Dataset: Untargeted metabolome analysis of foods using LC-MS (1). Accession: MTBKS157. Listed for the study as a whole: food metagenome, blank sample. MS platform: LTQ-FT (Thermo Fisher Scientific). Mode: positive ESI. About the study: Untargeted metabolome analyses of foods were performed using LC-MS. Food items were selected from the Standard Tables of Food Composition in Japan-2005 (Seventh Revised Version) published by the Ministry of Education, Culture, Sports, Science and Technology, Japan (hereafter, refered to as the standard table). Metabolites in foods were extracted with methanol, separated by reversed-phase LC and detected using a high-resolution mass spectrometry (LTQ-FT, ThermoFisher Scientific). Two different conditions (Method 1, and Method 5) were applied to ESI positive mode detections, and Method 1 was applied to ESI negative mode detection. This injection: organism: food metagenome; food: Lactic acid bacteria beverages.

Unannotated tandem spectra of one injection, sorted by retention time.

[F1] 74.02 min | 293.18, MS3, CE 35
         m/e           RA
    275.3334        10000
    235.1622         3481
    251.0924         2194
    193.1224         1070
    176.9577         1069
    183.0812          920
    123.1823          885
    219.1292          833
    250.2336          753
    149.2283          693
    127.0039          678
    249.1819          652
    247.2536          642
    233.2439          547
    153.1653          488
    137.1946          438
    163.1295          426
    112.8314          395

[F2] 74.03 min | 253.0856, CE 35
         m/e           RA
    150.9923        10000
    237.9950         1825
    235.1997         1395
    225.2141         1385
    185.1300         1152
    129.0606         1147
    152.0107         1097
    197.1687          874
    153.1060          382
     96.9145          342
    154.8523          294
    183.1103          226
    194.8706          223
    182.2362          210
     90.9648          201

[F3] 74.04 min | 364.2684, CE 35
         m/e           RA
    345.9206        10000
    282.8855         4216
    233.0046         2429
    347.0578         2119
    298.7560         2061
    183.1307         2048
    314.8975         1793
    223.0036         1750
    187.1830         1703
    149.0777         1655
    165.1071         1560
    168.8904         1285
    137.0073         1110
    322.2614         1023
    120.8803          989

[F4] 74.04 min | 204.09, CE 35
         m/e           RA
    143.9180        10000
    167.9105         9375
    113.9385         5571
    126.0084         4995
    186.0280         4749
    137.9686         2493
    156.0016         2289
    126.9200          525
    162.1243          436
     83.9247          346
     95.9517          273

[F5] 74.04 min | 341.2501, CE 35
         m/e           RA
    323.3185        10000
    247.3087          520
    297.2950          349
    244.9430          330
    305.1776          213
    157.1029          208

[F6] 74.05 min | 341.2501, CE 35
         m/e           RA
    325.2780        10000
    151.0714          367
    169.0561          260

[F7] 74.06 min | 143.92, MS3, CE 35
         m/e           RA
    126.0190        10000
     84.0002          207

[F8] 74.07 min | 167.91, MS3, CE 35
         m/e           RA
    125.9126        10000
    150.0830         6182
    138.0415         5762
    109.8757         4185
     98.1428         2593
    127.1105         2517
    139.9550         1831
    107.8856         1274

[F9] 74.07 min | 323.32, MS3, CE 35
         m/e           RA
    305.2739        10000
    245.3890         4124
    295.2186         3755
    247.4291         2019
    171.1459         1969
    229.1568         1776
    110.9279         1719
    205.3011         1665
    183.2293         1522
    149.0329         1488
    263.1636         1261
    274.7591         1234
    191.4011         1208
    135.0582         1069
    102.9847         1024
    169.1167          958
    107.0163          792
    165.1179          706

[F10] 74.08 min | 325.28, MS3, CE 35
         m/e           RA
    307.2301        10000
    247.2590         2795
    123.1588         1423
    151.0805         1226
    131.0371          862
    137.1299          856
    171.3387          790
    211.2076          779
    156.9061          698
    109.0195          660
    183.1133          604
    145.0649          493
    149.1380          407
    225.4224          396
    279.2826          386
    163.4814          375
    162.7709          320
    181.1710          306

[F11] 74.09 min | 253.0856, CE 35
         m/e           RA
    150.9894        10000
    238.1207         2571
    235.0181         1672
    225.2781         1082
    129.0849         1022
    152.0629          692
    185.1257          427
    105.0882          397
    178.0905          374
    226.0856          324
     95.0329          279
    197.0269          266
    135.1440          226
    223.2287          226
    179.2017          221
    198.9434          202

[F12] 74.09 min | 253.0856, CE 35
         m/e           RA
    151.0079        10000
    238.1780         2557
    152.0094         2336
    226.1586         1278
    129.0071         1082
    198.1511          933
    185.0194          762
    235.1135          741
    225.0894          675
    155.0480          575
    236.1330          569
    178.9006          523
    152.9454          438
    130.1141          429
    191.1508          408
    134.1614          378
    169.1208          360
